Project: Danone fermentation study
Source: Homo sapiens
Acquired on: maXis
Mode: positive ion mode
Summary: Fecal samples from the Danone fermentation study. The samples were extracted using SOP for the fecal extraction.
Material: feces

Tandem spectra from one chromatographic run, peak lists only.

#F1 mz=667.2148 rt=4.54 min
227.1413:38 335.1631:59 335.1826:77 335.2177:59 336.2211:38 337.0232:34 337.1046:1000 337.1615:30 338.1099:200 351.2115:33 353.0539:36 353.0984:761 354.1036:135 355.1071:32 429.1893:36 549.2260:32 609.2655:49 665.3151:40

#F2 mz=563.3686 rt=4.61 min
103.0476:33 187.1495:31 194.0799:35 213.1135:37 214.1237:27 227.1283:43 277.0933:29 291.1308:27 326.0762:41 337.1047:46 339.1131:33 373.2144:38 393.2557:31 469.9101:31 547.3640:37 561.2849:65 561.3428:138 563.3759:1000

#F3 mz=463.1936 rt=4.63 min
123.1159:62 125.0488:35 294.2425:39 305.1353:37 347.1111:166 348.1071:45 372.7613:54 373.2874:35 383.2409:35 411.2880:48 428.4910:42 432.5023:39 445.2801:47 460.3472:37 461.2484:52 461.2836:124 461.3447:39 463.1936:1000

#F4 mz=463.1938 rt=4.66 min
88.0772:40 164.0444:64 179.1084:51 217.1525:46 227.1306:72 243.0813:66 251.1605:51 255.1528:69 289.0250:51 347.1107:79 348.1158:54 387.6614:54 390.1561:44 404.0791:43 460.3285:44 461.2589:76 461.3392:44 463.1954:1000

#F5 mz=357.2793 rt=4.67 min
97.1024:106 107.0866:184 109.1020:129 151.1162:129 161.1313:172 163.0775:132 168.0996:178 185.1398:112 195.1407:299 207.0936:112 221.1552:227 247.1716:121 255.0993:106 321.2684:103 339.2674:144 355.2467:638 355.2837:325 357.2817:1000

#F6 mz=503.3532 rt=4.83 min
90.0628:83 123.1185:73 150.0807:78 179.0401:78 256.9862:80 261.1062:88 292.6791:85 297.1738:78 301.1543:78 309.1882:78 317.1673:78 329.1951:85 357.1755:90 500.2970:80 501.2614:182 501.3028:187 501.3352:161 503.3567:1000

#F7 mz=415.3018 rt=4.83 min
109.0642:46 119.0864:61 167.1109:38 189.1649:41 223.1280:47 225.1222:70 233.0380:45 256.0903:49 265.1763:44 283.0350:46 346.8403:40 353.2195:81 358.2840:42 374.1335:42 399.2637:46 413.2320:96 413.2661:194 415.3013:1000

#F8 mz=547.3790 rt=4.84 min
137.0623:123 145.1783:86 202.1338:81 233.0769:88 247.1253:115 289.1877:86 325.2083:115 337.1006:792 338.1014:88 413.2371:110 513.3621:86 529.3051:83 544.2162:91 544.3336:120 545.2508:154 545.3027:238 545.3538:218 547.3755:1000

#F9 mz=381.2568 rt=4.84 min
83.0822:72 120.0883:76 123.0811:123 149.0096:67 159.0803:74 163.0563:105 163.0797:76 209.1901:107 217.0374:92 219.0972:112 265.1161:76 289.1950:72 305.2173:98 346.1584:74 359.7007:76 379.1638:105 379.2151:201 381.2603:1000

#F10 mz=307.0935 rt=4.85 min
97.1076:38 105.0335:31 119.0878:35 123.0450:31 146.1038:31 151.0720:43 164.1062:31 207.0398:35 227.0587:31 233.1242:39 245.1497:57 247.1484:33 249.1180:46 257.1547:45 270.1444:36 284.1457:39 291.1937:33 307.0965:1000

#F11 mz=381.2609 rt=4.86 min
127.1074:103 149.0623:164 156.0713:84 171.1057:84 215.1225:177 255.1329:96 290.2091:161 333.2040:84 337.1621:84 344.2194:90 356.2781:96 357.2788:103 362.2418:106 364.2558:113 379.0711:187 379.1142:958 379.2489:209 381.2591:1000

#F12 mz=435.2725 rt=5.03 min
123.0420:39 133.1018:41 197.1303:30 197.1898:44 223.0992:30 285.0727:39 295.2255:25 329.1845:25 333.2370:62 334.0967:28 373.2365:47 375.2532:43 378.2075:25 404.1717:25 406.7621:28 417.3243:31 433.2545:309 435.2704:1000

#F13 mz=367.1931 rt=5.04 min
125.0925:39 152.9950:127 180.9877:128 195.0967:43 199.0049:44 209.1967:48 211.0933:82 215.0206:60 243.0858:45 244.1077:42 255.0623:54 293.1131:49 295.2104:42 333.2092:50 333.2412:55 365.0590:62 365.1346:1000 365.2055:66

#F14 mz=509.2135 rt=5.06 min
125.0980:68 161.0957:107 165.0852:80 166.0924:87 257.1085:72 335.1895:78 337.1067:68 355.2620:85 393.2305:82 411.3342:87 417.1854:70 475.3040:89 506.2554:93 506.3470:134 507.2554:124 507.2996:167 507.3441:87 509.2166:1000

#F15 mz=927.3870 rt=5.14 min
127.0402:41 181.1002:43 218.0977:50 291.1757:56 305.1917:87 365.2143:49 507.2384:60 567.2554:55 687.3021:74 748.3387:47 807.3316:102 867.3726:136 868.3746:108 869.3551:59 923.0388:222 924.0190:88 925.5455:48 927.3826:1000

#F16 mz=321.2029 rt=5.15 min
85.0982:464 115.0506:829 121.0975:415 132.0095:683 139.0742:683 165.0468:415 175.1078:1000 187.1119:610 189.0906:829 195.1079:512 203.0610:464 218.1160:512 227.1984:683 259.1661:536 302.2133:439 306.1174:975 319.1664:439 319.2270:853

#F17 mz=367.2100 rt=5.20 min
100.0726:41 107.0855:43 113.0585:40 151.1137:43 159.1109:41 171.1912:59 179.0359:41 188.1042:40 191.1140:39 193.1199:66 195.0273:41 195.0644:50 211.0983:44 291.1205:39 348.1999:53 365.1370:1000 365.2283:285 367.2075:671

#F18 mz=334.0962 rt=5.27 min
105.0334:89 149.0594:1000 150.0631:124 215.0226:27 334.0970:178

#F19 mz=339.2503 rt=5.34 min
337.1042:1000 339.2497:158

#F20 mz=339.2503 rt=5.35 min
337.1048:1000 339.2505:132

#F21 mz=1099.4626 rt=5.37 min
185.1335:36 205.1029:37 337.1048:73 559.2617:36 679.3063:85 801.3777:37 859.3687:52 861.3979:53 919.3919:57 921.4180:51 979.4240:104 980.4164:48 1039.3302:46 1039.4344:149 1040.4288:77 1041.4459:55 1097.6326:40 1099.4591:1000

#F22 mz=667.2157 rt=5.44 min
233.0775:94 337.1040:1000 337.2326:152 338.1065:187 338.2380:28 339.1077:38 339.2492:115 353.0981:144 354.1012:23 373.2289:27 374.2305:27

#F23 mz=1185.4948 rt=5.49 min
167.0894:54 219.1199:34 231.1165:31 260.1602:28 555.3154:26 563.2853:26 705.3094:31 765.3544:31 1005.4347:99 1006.4324:42 1065.4456:60 1065.4774:62 1066.4697:53 1125.4832:97 1126.4821:70 1127.5057:31 1169.4154:31 1185.4944:1000

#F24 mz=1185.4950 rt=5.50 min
143.0725:34 155.0724:56 199.1133:39 205.1042:76 213.1139:39 381.1758:36 444.2686:38 825.3534:35 836.7895:42 945.4044:48 1005.4322:95 1065.4503:122 1066.4387:99 1125.4628:217 1126.4757:61 1151.4221:33 1183.4850:50 1185.4928:1000

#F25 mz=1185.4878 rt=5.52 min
155.0669:63 164.9206:67 167.0853:64 337.2170:51 563.2984:43 567.2403:45 572.3386:41 825.3569:53 885.4288:50 946.4146:93 1005.4380:50 1006.4431:59 1065.4572:82 1066.4465:103 1067.4867:47 1125.4617:126 1126.4711:139 1185.4985:1000

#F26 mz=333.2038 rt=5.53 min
89.0585:19 105.0319:17 128.1132:17 149.0600:382 150.0627:32 195.0455:17 204.0565:19 213.2305:24 235.1714:17 246.0025:19 261.2222:16 279.2370:22 280.1817:18 280.2317:32 297.2500:26 301.1238:17 331.1443:22 333.2031:1000

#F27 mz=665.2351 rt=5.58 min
145.1000:23 337.1050:527 338.1113:108 339.0952:28 349.2473:27 351.0642:35 351.1198:1000 351.2020:23 352.1219:160 357.1566:27 367.2167:21 447.1830:35 461.7280:22 589.3400:25 606.7648:21 661.3792:22 662.4100:21 663.3916:48

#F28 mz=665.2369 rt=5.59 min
337.1046:616 338.1093:118 339.1137:31 351.1207:1000 352.1235:207 371.2169:23 663.3216:36

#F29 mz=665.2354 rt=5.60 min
187.1149:21 336.2137:28 337.1037:661 338.1083:176 339.1095:50 351.0479:42 351.1198:1000 352.1250:245 353.0860:24 353.1277:35 358.9111:22 371.2260:22 379.2201:31 397.1883:27 532.7527:22 662.4543:24 663.3651:78 663.4505:74

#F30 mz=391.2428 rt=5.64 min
123.0413:73 132.9872:73 149.0237:73 149.0640:67 161.0219:67 175.1490:78 177.1265:75 193.0787:67 219.0940:67 332.1475:89 333.2402:102 347.2266:89 367.1813:124 373.2445:78 389.2267:105 389.2559:129 389.2937:108 391.2416:1000

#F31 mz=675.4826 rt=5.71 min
74.9983:43 317.1794:54 337.1049:378 349.2347:1000 350.2343:348 351.2449:60 352.2321:74 365.1334:361 366.1398:53 407.2518:44 431.2029:44 460.5330:43 482.0833:46 601.4811:56 611.3404:58 648.8508:43 673.3875:85 673.4890:85

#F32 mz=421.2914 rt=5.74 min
85.0634:77 115.1142:114 121.1023:77 128.0729:102 135.1186:252 177.1290:86 184.0125:77 201.1747:95 203.1689:102 232.0636:83 339.1880:135 340.1271:105 365.3122:92 379.1725:92 403.2852:80 419.2476:138 419.2776:261 421.2877:1000

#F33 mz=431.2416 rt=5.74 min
137.0992:53 145.0641:108 202.1721:75 271.2072:100 283.1689:53 293.1334:84 327.2677:80 331.2212:63 334.2239:76 373.2340:118 387.2973:59 397.3116:78 412.3573:73 413.2387:65 413.2912:57 424.7034:65 429.2757:122 431.2396:1000

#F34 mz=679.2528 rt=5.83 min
333.1989:31 334.2122:22 337.1053:1000 338.1068:212 339.1115:27 365.1358:497 366.1337:122 367.1425:33 676.4020:25

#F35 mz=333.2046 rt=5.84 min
105.0339:163 146.1042:38 149.0588:687 165.0889:33 189.1066:33 190.0912:35 217.1251:30 271.1373:61 291.1477:56 302.8484:31 315.0657:54 315.1194:33 315.1889:92 316.1960:38 317.0603:33 322.2178:40 331.1832:91 333.2028:1000

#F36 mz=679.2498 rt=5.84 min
333.2052:30 334.2020:26 335.2145:26 337.1041:1000 338.1060:185 339.1150:34 365.1345:655 366.1409:88 367.1501:21 676.4011:48 676.9083:27 677.4168:37

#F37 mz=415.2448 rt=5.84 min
89.0629:119 98.0662:103 105.0332:85 142.9421:72 157.0854:81 163.1431:72 165.1312:132 196.9478:75 273.0771:100 284.2193:141 338.8439:116 357.1293:81 371.0135:116 396.3168:78 407.7231:88 413.2057:107 413.3526:107 415.2484:1000

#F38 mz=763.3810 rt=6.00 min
146.9818:48 321.1440:79 365.1346:259 366.1392:56 419.2785:72 421.1715:24 421.2331:1000 422.2353:210 423.2436:40

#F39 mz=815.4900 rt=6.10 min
89.0596:27 133.0854:47 144.0725:17 166.0893:19 177.1126:23 247.2056:25 248.2086:16 287.1481:18 291.2353:23 331.1792:20 365.1385:28 451.2309:16 772.4362:24 805.0089:15 811.5383:22 813.0146:242 813.5137:204 815.4900:1000

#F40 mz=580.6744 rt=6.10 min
85.1000:45 89.0599:66 133.0871:66 177.1127:55 188.1024:58 254.1474:36 276.1533:39 291.2311:39 311.1967:34 407.2034:53 451.2301:44 495.2569:48 573.3424:36 573.6852:34 578.3862:41 578.6667:46 579.0162:108 580.6738:1000

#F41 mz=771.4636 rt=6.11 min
89.0597:46 117.0894:14 131.0694:17 133.0852:59 144.0735:14 175.0959:14 177.1105:38 221.1374:19 247.2074:16 265.1615:17 291.2302:24 728.4053:17 760.4763:29 760.9702:15 768.9092:17 768.9845:307 769.4856:274 771.4612:1000

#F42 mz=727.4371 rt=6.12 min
85.1018:14 87.0443:12 89.0592:38 121.0636:14 133.0842:52 177.1116:42 221.1372:29 243.1519:19 247.2045:17 291.2260:18 349.1876:10 495.2557:11 716.4451:31 716.9433:16 717.4464:11 724.9566:285 725.4591:214 727.4351:1000

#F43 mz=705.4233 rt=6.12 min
89.0596:46 121.0639:13 133.0842:56 165.0897:14 177.1128:27 221.1369:32 243.1533:16 247.2063:24 291.2330:23 359.2934:16 365.1344:87 366.1402:20 662.3687:16 694.4273:23 694.9380:17 702.9458:196 703.4448:152 705.4210:1000

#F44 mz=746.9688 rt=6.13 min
89.0585:313 121.0639:74 133.0844:317 163.1098:78 177.1114:205 247.2047:207 271.1494:92 291.2312:104 371.1645:124 407.2042:96 451.2277:114 495.2491:141 706.3903:73 706.9013:72 738.4489:103 744.4851:143 744.9904:72 746.9714:1000

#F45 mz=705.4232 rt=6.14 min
87.0440:13 89.0609:35 121.0640:13 131.0714:14 133.0855:49 177.1112:39 221.1385:17 247.2062:22 291.2328:20 359.2932:16 365.1325:38 407.2021:15 451.2300:12 694.4336:25 694.9323:27 702.9457:244 703.4489:187 705.4229:1000

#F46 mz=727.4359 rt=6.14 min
85.1005:11 89.0592:43 121.0636:11 133.0854:54 177.1097:26 221.1404:20 247.2054:24 287.1434:12 291.2296:18 407.2004:13 451.2287:17 495.2530:11 639.3526:13 684.3906:15 716.4386:23 724.9578:220 725.4578:159 727.4368:1000

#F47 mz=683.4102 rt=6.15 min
89.0602:26 133.0852:49 144.0770:11 165.0905:11 177.1109:25 221.1354:12 247.2079:18 265.1664:11 291.2299:14 365.1377:12 366.1376:11 451.2325:13 672.4209:16 672.9239:19 673.4187:13 680.9326:212 681.4345:174 683.4103:1000

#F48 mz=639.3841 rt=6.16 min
89.0596:34 121.0632:12 133.0854:44 165.0905:13 177.1120:27 199.1220:13 210.1176:13 221.1371:16 243.1489:11 247.2046:14 265.1658:14 291.2322:19 451.2323:10 628.3944:36 628.8936:23 636.9061:166 637.4078:130 639.3838:1000

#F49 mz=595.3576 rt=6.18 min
89.0591:37 133.0857:55 166.0911:12 177.1129:41 188.1045:11 209.1149:11 210.1179:13 232.1281:11 247.2059:13 254.1437:18 291.2302:33 521.7932:11 584.3666:21 584.8644:27 592.3503:15 592.8790:89 593.3831:89 595.3570:1000

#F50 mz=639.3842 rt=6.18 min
85.1021:20 89.0579:25 121.0638:21 133.0862:84 147.0775:15 177.1116:29 199.1260:17 221.1380:16 247.2035:19 291.2312:14 407.2019:13 451.2282:19 628.3914:43 628.8988:22 636.3750:15 636.9044:139 637.4073:137 639.3838:1000

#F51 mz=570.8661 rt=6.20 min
85.1016:105 89.0605:355 133.0851:306 177.1120:178 188.1030:96 232.1326:162 247.2044:126 254.1391:91 291.2381:92 347.1107:105 407.2025:134 451.2314:108 562.3525:291 562.8549:322 567.2240:355 568.2226:1000 569.2228:181 570.8632:911

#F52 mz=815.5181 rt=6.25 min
133.0855:10 215.0816:15 271.1522:20 288.1554:15 375.2011:13 391.1863:11 440.1802:10 475.2742:11 495.3708:12 673.0798:10 729.4037:29 778.4813:11 779.4996:10 811.5172:16 811.5533:16 812.5546:16 813.4381:16 815.5122:1000

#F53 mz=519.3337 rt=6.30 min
85.0996:22 89.0617:23 133.0869:55 508.8464:34 516.8601:20 517.3072:58 517.3711:1000 519.3339:522

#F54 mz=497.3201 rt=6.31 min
80.0548:26 85.1017:20 89.0613:42 98.9844:55 133.0869:62 155.0100:148 173.0181:117 210.1201:27 229.0476:81 241.2141:31 247.0578:21 327.1999:26 395.2251:53 462.2242:21 486.3279:28 494.3097:33 495.3111:93 497.3210:1000

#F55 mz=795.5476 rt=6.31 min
89.0573:11 133.0881:10 258.1359:9 264.1961:11 337.1052:31 340.2637:10 368.1112:9 455.3181:11 481.3295:19 567.3398:9 581.7734:10 648.3990:9 728.4679:14 734.3970:9 791.5918:11 793.3588:10 793.5298:126 795.5461:1000

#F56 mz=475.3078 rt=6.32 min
85.1029:26 89.0580:75 109.1014:23 113.1326:23 133.0839:62 160.9011:20 165.0929:59 166.0953:23 177.1118:49 188.1064:28 427.3193:29 464.3114:37 473.3460:1000 475.3071:963

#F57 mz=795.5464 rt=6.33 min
133.0853:14 243.0655:7 337.1116:25 365.1532:11 451.2117:8 481.3178:7 496.3127:10 499.3516:8 600.3987:8 603.5867:7 665.3146:8 734.4537:7 757.4620:7 761.9717:9 791.5965:22 792.5660:15 793.5297:161 795.5463:1000

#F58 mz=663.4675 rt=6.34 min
89.0597:20 133.0848:14 144.0776:10 184.0732:13 323.2606:17 337.1036:14 341.2009:7 342.2661:7 365.1338:28 434.2274:7 629.9056:18 637.9247:9 660.3802:7 660.4352:10 660.5076:10 661.4492:127 661.8960:15 663.4673:1000

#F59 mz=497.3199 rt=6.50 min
89.0611:29 133.0855:48 146.0946:13 166.0888:25 177.1125:67 188.1010:24 210.1152:21 221.1361:30 254.1423:14 333.1825:12 395.2234:20 395.7311:13 415.2679:13 486.3288:17 486.8340:19 494.8378:28 495.3400:18 497.3204:1000

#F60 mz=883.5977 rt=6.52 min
89.0623:8 177.1097:9 879.6443:21 880.6550:14 881.6277:9 883.5977:1000

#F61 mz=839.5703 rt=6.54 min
835.6188:28 836.6263:16 839.5719:1000

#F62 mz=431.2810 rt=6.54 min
89.0590:57 133.0865:43 429.3193:1000 431.2809:710

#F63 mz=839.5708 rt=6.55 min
133.0855:7 501.2575:5 835.6195:16 836.6264:13 839.5711:1000

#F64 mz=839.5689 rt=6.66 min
835.6228:14 836.6169:9 839.5707:1000

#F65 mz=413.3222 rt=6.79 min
119.0851:10 121.1003:12 133.0826:11 161.1320:9 171.0634:8 245.1323:12 245.2209:8 355.2755:10 357.1528:9 371.1812:15 376.3368:9 377.3201:8 387.0070:11 396.3128:11 398.2685:10 411.2923:21 411.3657:16 413.3236:1000

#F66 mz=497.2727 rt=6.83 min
87.0463:52 142.9473:58 175.1440:43 196.1177:45 219.0611:52 231.0313:46 280.1525:42 330.2440:39 362.9722:46 409.3038:47 441.2202:43 479.3899:68 480.3430:54 494.5649:69 494.8317:43 495.3025:92 495.3628:60 497.2733:1000

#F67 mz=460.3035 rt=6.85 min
120.9908:23 137.1317:22 174.0163:23 443.3363:26 446.8920:24 457.2766:21 457.3507:1000 458.2505:30 458.3537:366 460.3005:266

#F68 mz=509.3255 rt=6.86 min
83.0863:71 89.0592:87 95.0832:51 133.0877:53 147.0896:41 149.0607:71 184.2228:73 201.1727:43 205.1251:51 288.8601:41 365.1378:46 375.0751:50 400.2013:46 465.3344:121 482.8083:61 491.3065:54 507.3668:74 509.3224:1000

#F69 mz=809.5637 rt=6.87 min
283.1667:17 337.0868:22 365.1373:19 467.3377:20 482.3162:15 493.2899:16 497.2600:33 497.3206:17 498.3124:16 584.4783:17 633.4534:19 712.2601:14 804.5718:15 805.5815:23 806.4351:15 806.6038:15 807.5308:24 809.5634:1000

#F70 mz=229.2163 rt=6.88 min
83.0884:72 85.1024:112 95.0774:51 97.0657:44 102.0900:49 103.0759:102 117.0880:47 136.1257:47 145.1218:82 149.0644:59 153.1281:53 159.1470:106 161.0171:57 163.9736:44 164.9281:53 167.1355:44 191.1779:80 229.2140:1000

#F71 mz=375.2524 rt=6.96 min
89.0634:122 107.0672:88 149.0101:75 164.9267:63 195.1156:88 281.1328:63 344.2342:72 351.1264:100 368.9689:100 373.2726:116 375.2494:1000

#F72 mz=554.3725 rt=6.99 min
140.0681:19 153.0723:29 157.1056:20 183.0632:19 209.0764:21 215.0078:28 216.9209:21 227.9399:23 302.7083:19 322.2165:23 332.1804:22 349.1953:21 389.7556:22 495.2592:38 515.3016:21 538.4620:24 552.3573:25 554.3715:1000

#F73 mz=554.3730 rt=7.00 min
101.0928:20 117.0907:30 157.1011:24 186.1233:56 206.1383:26 215.1405:23 226.9493:20 273.1852:23 353.0504:27 353.2784:22 405.7079:22 516.1837:23 536.4089:23 537.4460:28 551.3704:38 552.2870:20 552.8573:22 554.3724:1000

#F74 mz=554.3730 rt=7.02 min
109.0979:35 215.1438:66 302.2104:38 407.2236:42 435.2112:35 463.2084:43 505.3441:35 506.1817:36 509.3939:37 518.2521:43 523.2600:49 537.3456:43 546.5869:34 546.9147:44 551.2681:56 552.2662:42 552.4111:41 554.3738:1000
